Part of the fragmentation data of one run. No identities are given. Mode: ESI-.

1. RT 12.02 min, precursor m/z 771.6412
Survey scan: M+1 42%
MZ,Int.
78.9581,10000
168.0427,7305
281.2505,473
771.6396,3286

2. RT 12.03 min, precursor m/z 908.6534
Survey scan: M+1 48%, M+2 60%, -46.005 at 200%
MZ,Int.
90.8978,773
96.9591,6309
169.8875,661
224.0583,659
363.8018,764
453.4624,640
480.8554,670
598.1172,788
703.2746,1360
908.6531,10000

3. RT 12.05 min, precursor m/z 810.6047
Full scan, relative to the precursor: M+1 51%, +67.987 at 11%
MZ,Int.
78.9579,997
152.9955,565
283.2659,737
333.2811,518
349.2754,10000
478.3301,396
810.6052,301

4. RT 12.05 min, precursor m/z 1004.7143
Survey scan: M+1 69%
MZ,Int.
78.9580,3018
168.0430,2410
177.9757,544
224.0701,763
229.1966,951
283.2431,4802
327.2339,9160
385.8168,618
469.4066,10000
669.5449,572
694.4908,894
703.3942,750
703.5117,725
769.7390,688

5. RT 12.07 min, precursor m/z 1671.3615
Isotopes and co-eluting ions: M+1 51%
MZ,Int.
168.0427,9385
702.7822,737
797.6564,10000
798.6600,9199

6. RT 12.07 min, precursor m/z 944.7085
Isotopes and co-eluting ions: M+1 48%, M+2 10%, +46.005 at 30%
MZ,Int.
71.0130,4373
89.0234,10000
101.0236,6152
112.9848,2295
113.0235,4248
119.0339,3230
131.0346,1158
143.0347,1127
161.0452,1366
179.0563,1766
182.1141,962
364.3582,1359
562.0137,1011
702.7160,1659

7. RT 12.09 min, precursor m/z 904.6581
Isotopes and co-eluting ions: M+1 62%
MZ,Int.
96.9592,7461
115.0451,717
131.0947,768
215.0002,4622
215.0270,6968
264.1422,877
828.2802,884
904.6613,10000

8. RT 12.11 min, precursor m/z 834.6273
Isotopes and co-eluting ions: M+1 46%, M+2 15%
MZ,Int.
60.9445,829
60.9474,463
78.9581,2212
152.9953,2722
168.0425,1086
255.2333,6030
281.2494,442
283.2648,10000
311.2975,2600
325.3127,590
419.2581,1305
437.2714,638
702.4263,475
774.6176,1566

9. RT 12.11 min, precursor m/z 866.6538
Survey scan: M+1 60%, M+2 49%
MZ,Int.
60.9438,5161
60.9472,5952
71.0131,2795
78.9577,3547
80.9538,2625
89.0235,10000
101.0238,4202
152.9950,3357
337.3136,4678
349.2760,9878
410.3711,4141
731.8595,3750

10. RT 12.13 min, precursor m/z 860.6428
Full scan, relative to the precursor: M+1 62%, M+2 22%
MZ,Int.
60.9463,3625
78.9583,6045
168.0425,4099
255.2332,3999
281.2489,10000
309.2801,2380
311.2953,4221
337.3131,3796
703.4016,2585
703.5480,3110
753.5947,1497
800.6573,2673
827.7941,1459

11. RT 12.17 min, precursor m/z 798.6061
MZ,Int.
59.0128,10000
60.9426,1680
60.9459,827
71.0128,4258
78.9581,8564
89.0234,7920
101.0237,3176
113.0232,1471
119.0343,2937
168.0427,5933
281.2483,4060
309.3183,794
337.3130,2053
618.5812,1665

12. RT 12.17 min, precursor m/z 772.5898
MZ,Int.
78.9581,10000
168.0427,6768
169.0461,543
255.2329,306
281.2487,452
283.2644,471
309.2801,1008

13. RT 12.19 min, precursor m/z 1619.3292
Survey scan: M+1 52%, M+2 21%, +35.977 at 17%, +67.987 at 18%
MZ,Int.
168.0428,7080
183.3627,377
217.2835,428
360.3647,442
701.6033,684
771.6399,10000
771.7971,509
772.6450,7954
772.7924,663

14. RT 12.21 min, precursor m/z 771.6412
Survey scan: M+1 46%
MZ,Int.
60.9448,432
78.9581,10000
168.0426,6733
771.6411,2678

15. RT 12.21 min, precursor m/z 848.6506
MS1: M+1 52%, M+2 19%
MZ,Int.
60.9471,1399
61.9874,10000
78.9581,1528
168.0427,1060
241.2167,694
255.2018,845
255.2324,5659
269.2492,2368
297.2810,1147
303.2324,988
311.2959,1006
325.3120,1962
702.3802,1068
817.8639,687

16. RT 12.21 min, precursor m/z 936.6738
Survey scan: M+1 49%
MZ,Int.
78.9580,2300
96.9592,1893
178.1986,1283
257.2295,2245
301.2178,10000
334.6549,1281
367.3591,9604
701.4852,1697
876.6424,2203

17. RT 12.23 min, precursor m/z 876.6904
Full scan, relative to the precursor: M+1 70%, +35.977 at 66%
MZ,Int.
60.9454,5396
71.0128,4973
78.9579,3899
89.0232,10000
101.0231,4399
113.0232,2778
119.0343,2375
281.2506,1951
301.2183,4263
325.3113,2089
339.3242,2979
367.3592,5576
702.5906,3469
709.0475,2083

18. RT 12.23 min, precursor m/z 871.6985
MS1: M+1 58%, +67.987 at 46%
MZ,Int.
60.9477,972
61.9874,6504
69.9803,515
78.9581,10000
168.0427,7461
200.9618,443
212.1915,513
629.5488,532
702.4058,511
702.5124,566
811.6713,4202

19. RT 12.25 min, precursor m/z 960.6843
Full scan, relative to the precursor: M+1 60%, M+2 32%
MZ,Int.
85.0857,400
96.9591,7119
99.0676,415
245.8960,422
528.0951,444
702.1432,947
960.6852,10000

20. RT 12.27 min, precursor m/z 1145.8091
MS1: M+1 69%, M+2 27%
MZ,Int.
83.0129,807
87.0078,6646
89.0230,550
101.0231,634
113.0230,898
116.8514,435
126.0552,754
138.0547,475
142.0500,1465
150.0541,435
168.0648,430
170.0445,663
290.0893,10000
467.7216,449

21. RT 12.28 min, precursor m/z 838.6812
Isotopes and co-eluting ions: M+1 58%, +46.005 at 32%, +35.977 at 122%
MZ,Int.
59.0128,10000
71.0129,3140
78.9581,2529
89.0235,8496
101.0236,3262
113.0235,1678
119.0344,2119
152.9953,2174
168.0421,869
179.0557,930
283.2650,4082
284.2679,901
658.6146,1689
701.9105,1271

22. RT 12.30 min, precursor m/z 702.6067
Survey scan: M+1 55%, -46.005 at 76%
MZ,Int.
60.9436,2225
60.9468,5044
78.9579,7822
152.9951,8315
165.8656,2274
255.2336,9922
281.2486,3403
282.2521,3213
283.2304,2351
283.2646,10000
284.2673,7451
390.3760,4001
516.4686,2556
573.7868,2427

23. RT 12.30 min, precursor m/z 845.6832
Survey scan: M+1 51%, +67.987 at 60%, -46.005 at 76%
MZ,Int.
59.0129,2469
60.9445,1337
60.9476,765
61.9873,5967
78.9581,10000
89.0234,2106
101.0234,1006
120.9972,637
168.0428,8516
702.0847,1143
785.6566,6216

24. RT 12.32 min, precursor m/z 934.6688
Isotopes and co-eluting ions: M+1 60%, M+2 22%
MZ,Int.
96.9591,7134
99.9051,409
112.9000,436
159.9662,493
241.0026,742
301.7061,1406
376.1287,510
670.6425,469
806.9431,462
934.6678,10000

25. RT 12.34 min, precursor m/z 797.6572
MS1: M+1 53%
MZ,Int.
60.9453,364
60.9483,323
78.9581,10000
168.0427,6406
279.2342,501
301.7050,737
349.2763,417
350.2791,425
797.6571,2979

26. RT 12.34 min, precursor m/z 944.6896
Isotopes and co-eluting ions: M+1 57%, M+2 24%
MZ,Int.
71.0127,541
77.9511,413
79.9562,536
96.9592,9419
99.9298,414
298.7501,432
311.7388,408
631.8716,420
702.6810,914
944.6887,10000

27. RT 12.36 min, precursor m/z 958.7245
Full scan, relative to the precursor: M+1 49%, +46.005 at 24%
MZ,Int.
71.0129,5073
73.0285,1125
85.0285,1534
89.0234,10000
101.0235,5190
112.9849,2537
113.0234,4666
119.0342,3044
161.0451,1948
179.0560,1874
281.2504,1058
378.3784,1184
634.6188,1562
702.6744,1547

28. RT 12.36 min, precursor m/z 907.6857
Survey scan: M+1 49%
MZ,Int.
73.7267,6606
80.5236,6235
100.4126,6689
109.6766,6304
121.4237,6650
145.9878,6592
232.5025,7754
239.4742,6787
271.6431,7178
701.9734,10000

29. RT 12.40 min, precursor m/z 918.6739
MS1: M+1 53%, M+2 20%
MZ,Int.
96.9592,7568
301.7047,1031
306.6908,590
436.0458,611
496.9860,611
701.6195,751
874.0526,636
918.6752,10000

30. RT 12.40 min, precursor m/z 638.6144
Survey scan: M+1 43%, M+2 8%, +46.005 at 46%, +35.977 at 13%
MZ,Int.
60.9444,2375
60.9478,2433
121.8793,1318
255.2339,1978
267.2331,10000
295.2704,1245
321.3160,1316
338.3435,4714
339.3277,6865
364.3600,2920
380.3546,3965
382.3697,9292
394.3718,7949
638.6058,5142

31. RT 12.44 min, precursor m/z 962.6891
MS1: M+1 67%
MZ,Int.
78.9579,1459
156.8704,1164
224.0683,1285
283.2432,3433
327.2328,8643
367.3585,10000
702.3862,1254

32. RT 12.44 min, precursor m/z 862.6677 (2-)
MZ,Int.
60.9456,10000
75.4284,3096
117.3586,3517
117.5947,3138
180.0640,3571
192.1438,3064
220.4612,3113
283.9795,3261
435.0174,3400
701.2491,3466
701.3707,3964
742.8591,4085

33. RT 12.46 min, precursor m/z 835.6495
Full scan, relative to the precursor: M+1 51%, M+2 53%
MZ,Int.
60.9446,586
60.9477,781
78.9581,10000
96.9686,582
117.1412,392
141.9576,382
152.9949,3787
168.0427,6177
283.2649,6221
284.2683,3289
419.2587,815
420.2599,532
701.8225,861
785.6575,3799

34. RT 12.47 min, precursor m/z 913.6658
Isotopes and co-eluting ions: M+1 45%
MZ,Int.
74.8766,517
78.9581,965
85.0561,517
96.8644,532
112.9849,10000
170.0851,630
277.2182,926
348.2244,625
405.1983,726
651.8764,683
711.3177,851
711.4656,1571

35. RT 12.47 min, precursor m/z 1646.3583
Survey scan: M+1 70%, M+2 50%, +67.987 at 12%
MZ,Int.
118.6659,320
128.6944,314
131.7575,343
156.5152,367
168.0427,5215
301.6537,669
345.9157,354
442.8482,311
624.7672,334
702.5063,740
702.6349,381
785.6556,10000
790.4196,335

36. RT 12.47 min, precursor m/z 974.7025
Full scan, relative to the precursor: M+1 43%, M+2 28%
MZ,Int.
88.0252,723
89.0231,720
96.9593,7529
287.8880,637
439.1391,759
702.4693,1383
974.6998,10000

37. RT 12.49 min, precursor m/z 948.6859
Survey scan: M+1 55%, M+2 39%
MZ,Int.
93.1212,423
96.9591,7046
241.0031,523
512.9834,463
524.9780,464
583.4554,493
757.7467,486
874.5182,515
948.6814,10000

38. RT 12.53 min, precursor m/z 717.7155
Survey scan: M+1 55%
MZ,Int.
59.0790,278
60.9456,592
78.9582,274
142.1740,236
192.9699,232
205.0453,204
255.2328,371
327.3396,273
471.0693,216
580.9660,226
629.4048,199
701.9589,317
717.7151,10000

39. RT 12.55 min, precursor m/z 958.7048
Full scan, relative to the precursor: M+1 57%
MZ,Int.
89.0234,1084
96.9591,8125
112.9849,944
112.9935,709
137.8413,771
230.1146,811
314.9740,720
476.5500,726
701.3745,861
707.3153,741
958.7076,10000

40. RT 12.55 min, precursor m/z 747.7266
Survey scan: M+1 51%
MZ,Int.
60.9469,836
78.9582,1971
152.9954,3113
255.2329,516
281.2471,471
283.2650,5469
284.2685,635
354.9807,330
419.2594,391
437.2683,416
685.7243,692
701.6604,477
729.7180,1726
747.7258,10000

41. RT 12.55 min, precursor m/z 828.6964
MZ,Int.
59.0128,1278
60.9453,319
71.0129,518
78.9580,646
89.0234,1062
119.0339,360
168.0421,456
255.2334,10000
281.2503,1072
339.3291,410
365.3431,3372

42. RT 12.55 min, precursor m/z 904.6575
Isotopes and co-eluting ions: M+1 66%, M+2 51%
MZ,Int.
78.9580,454
137.0355,361
168.0430,398
281.2490,10000
303.2314,646
365.3431,3542
393.3732,558
702.0567,585
702.1750,414
708.4433,367
854.6765,622

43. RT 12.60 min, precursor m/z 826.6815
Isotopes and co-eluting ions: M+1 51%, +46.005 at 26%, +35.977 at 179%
MZ,Int.
59.0128,10000
60.9459,1633
71.0128,3655
78.9580,6558
89.0235,7319
101.0236,3828
113.0231,1351
119.0341,2235
168.0426,3215
281.2486,685
301.7083,1143
646.6150,800
701.7068,1429
826.6819,1636

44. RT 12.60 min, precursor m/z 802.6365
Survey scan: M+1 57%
MZ,Int.
78.9579,709
168.0427,508
227.2024,330
255.2332,10000
339.3273,3379

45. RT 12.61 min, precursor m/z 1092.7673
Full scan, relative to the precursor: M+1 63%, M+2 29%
MZ,Int.
78.9581,1346
168.0436,1108
224.0701,1320
229.1957,1439
283.2451,3638
327.2355,10000
369.9240,1232
497.4383,9043
679.5338,1116
702.0414,2937

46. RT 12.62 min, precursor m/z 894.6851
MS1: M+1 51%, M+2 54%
MZ,Int.
71.0130,3989
89.0236,10000
101.0239,4155
113.0242,2949
119.0341,3040
179.0566,1958
349.2769,4702
365.3448,2100
399.7446,1866
438.3981,5757
438.7394,1779
542.1003,1682
630.4150,1600
702.0678,2715

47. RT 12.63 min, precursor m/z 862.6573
MZ,Int.
60.9474,10000
117.8831,3959
213.0154,6781
255.2333,4026
318.0579,4045
702.1265,7491

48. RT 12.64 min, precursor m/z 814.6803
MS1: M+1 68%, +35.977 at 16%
MZ,Int.
59.0128,10000
60.9455,1357
71.0127,3782
78.9580,2815
89.0234,8955
101.0236,3521
113.0238,2522
119.0342,2800
152.9948,867
168.0437,1161
283.2647,905
634.6161,1222
702.3309,1309
814.6834,1025

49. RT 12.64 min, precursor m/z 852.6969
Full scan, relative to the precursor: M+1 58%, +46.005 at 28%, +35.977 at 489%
MZ,Int.
60.9481,2040
71.0129,4626
79.9807,792
85.0288,847
89.0235,10000
101.0235,3857
113.0237,2405
119.0342,3091
255.2341,1108
280.2671,1223
363.3605,969
434.3989,1042
672.6308,1718
703.1672,1366

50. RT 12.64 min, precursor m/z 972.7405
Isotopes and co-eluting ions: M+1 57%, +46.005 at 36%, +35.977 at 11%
MZ,Int.
71.0129,5742
73.0284,1376
85.0288,1477
89.0235,10000
101.0234,5723
112.9850,1190
113.0236,3611
119.0342,3613
161.0457,1567
179.0564,2166
392.3990,1299
575.7725,989
648.6288,1620
701.9355,1132

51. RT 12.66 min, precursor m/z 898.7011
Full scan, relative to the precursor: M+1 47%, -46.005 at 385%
MZ,Int.
71.0129,4910
89.0234,10000
101.0234,4163
112.0204,1562
119.0345,3838
301.7063,2812
305.1050,1665
323.9494,1555
394.3733,1495
672.6293,1808
701.9364,2197

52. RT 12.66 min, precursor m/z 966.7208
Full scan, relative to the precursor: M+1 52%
MZ,Int.
78.9582,562
90.0847,311
168.0424,351
279.2333,2225
281.2488,10000
417.3760,2505
419.3910,681
703.1370,595
742.1213,323
871.8058,336
906.6984,651

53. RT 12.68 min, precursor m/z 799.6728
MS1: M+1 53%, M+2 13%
MZ,Int.
78.9581,10000
168.0427,8213
799.6733,3252

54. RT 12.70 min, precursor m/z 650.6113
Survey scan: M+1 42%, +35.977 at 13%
MZ,Int.
60.9473,3730
100.0576,1267
102.8656,1205
213.0142,5167
225.2210,1362
309.3173,3218
323.3344,1904
337.3501,2885
348.0199,1449
380.3487,1539
470.2414,1212
636.5196,1160
650.6053,10000

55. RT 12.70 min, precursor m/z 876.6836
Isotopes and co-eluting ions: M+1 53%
MZ,Int.
60.9420,482
60.9449,345
61.9874,10000
78.9582,1089
168.0431,925
303.2366,564
457.2561,318
702.3394,412
743.9113,360

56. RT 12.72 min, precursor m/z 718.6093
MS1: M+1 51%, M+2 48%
MZ,Int.
60.9470,2135
66.9505,896
78.9583,1067
177.1161,882
255.2328,6256
281.2486,1464
323.3309,1344
369.3373,1877
412.3784,1183
416.3926,1133
468.1379,885
672.6335,1967
682.6364,10000
701.9686,1027

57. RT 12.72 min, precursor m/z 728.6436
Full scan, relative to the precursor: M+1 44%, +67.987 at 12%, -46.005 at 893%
MZ,Int.
60.9434,1138
78.9581,7324
96.9687,2261
215.0104,10000
269.2490,825
281.2486,5308
323.3335,1470
369.3388,934
483.8556,697
682.6373,3315

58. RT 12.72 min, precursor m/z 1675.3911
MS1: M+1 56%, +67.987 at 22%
MZ,Int.
168.0429,8223
301.6498,590
318.7914,307
712.1780,452
712.3187,629
799.6724,10000
800.6760,8540

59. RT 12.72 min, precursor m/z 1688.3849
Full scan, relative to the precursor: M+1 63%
MZ,Int.
140.5049,339
146.5822,368
168.0427,10000
189.3027,464
488.6238,363
647.6237,540
712.2745,1464
728.6058,434
799.6724,9731
800.6763,8340
826.6835,547
827.6808,520

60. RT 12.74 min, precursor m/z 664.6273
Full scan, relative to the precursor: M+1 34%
MZ,Int.
60.9459,1215
98.0361,1259
239.2389,1588
265.2183,3394
323.3319,1226
337.3490,3018
365.3428,1316
366.3741,2664
367.3584,3289
392.3947,1047
408.3854,3020
410.4014,6768
422.4004,4224
664.6268,10000

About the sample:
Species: Danio rerio
Mass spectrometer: Thermo Q Exactive HF-X Orbitrap
Study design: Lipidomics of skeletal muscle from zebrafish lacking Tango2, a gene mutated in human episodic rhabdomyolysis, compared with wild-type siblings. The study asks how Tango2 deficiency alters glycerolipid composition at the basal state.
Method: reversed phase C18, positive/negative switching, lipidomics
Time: 4 weeks
Material: muscle
Genotype: wild type
Run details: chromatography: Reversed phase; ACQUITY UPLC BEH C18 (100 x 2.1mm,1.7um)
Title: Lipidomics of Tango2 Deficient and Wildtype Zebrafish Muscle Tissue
